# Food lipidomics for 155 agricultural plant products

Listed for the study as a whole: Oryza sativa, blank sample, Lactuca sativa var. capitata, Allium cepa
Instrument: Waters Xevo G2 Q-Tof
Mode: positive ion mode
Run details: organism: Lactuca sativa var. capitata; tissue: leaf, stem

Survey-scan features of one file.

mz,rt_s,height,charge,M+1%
171.1527,845,2.9e2,-,-
182.9795,845,2.4e2,-,-
169.1391,845,2.5e2,-,-
188.9608,846,6.7e2,-,-
170.1323,847,4.2e2,-,-
103.9599,848,2.7e2,-,-
182.9838,848,3.0e2,-,-
188.9588,849,8.0e2,-,-
190.9580,850,9.5e2,-,-
197.0017,850,5.8e2,-,-
188.9634,850,5.1e2,-,-
155.9731,851,3.9e2,-,-
170.1288,852,4.1e2,-,-
182.9918,852,2.8e2,-,-
195.1239,853,2.9e2,-,-
190.9618,853,9.7e2,-,-
170.1314,855,4.8e2,-,-
155.9768,855,2.4e2,-,-
182.9871,855,3.4e2,-,-
147.9348,857,9.4e2,-,-
155.1049,858,2.4e2,-,-
149.9282,858,9.1e2,-,-
190.9562,858,8.3e2,-,-
188.9567,858,7.8e2,-,-
171.1514,858,3.7e2,-,-
182.9855,859,4.4e2,-,-
170.1306,859,4.7e2,-,-
207.1602,859,4.4e2,-,-
182.9815,861,2.7e2,-,-
149.9324,861,8.5e2,-,-
155.9734,861,4.8e2,-,-
207.1553,861,3.3e2,-,-
146.9863,862,3.8e2,-,-
190.9567,862,8.2e2,-,-
146.9798,862,7.3e2,-,-
149.0222,864,3.8e2,-,-
103.9549,864,5.3e2,-,-
196.9970,865,6.6e2,-,-
182.9846,865,3.1e2,-,-
129.1036,865,2.5e2,-,-
171.1407,866,5.0e2,-,-
188.9576,866,8.6e2,-,-
149.9333,866,8.1e2,-,-
190.9592,866,5.6e2,-,-
170.1311,866,5.2e2,-,-
147.9331,867,8.2e2,-,-
241.2030,867,3.8e2,-,-
342.2691,868,2.4e2,-,-
215.0232,869,5.6e2,-,-
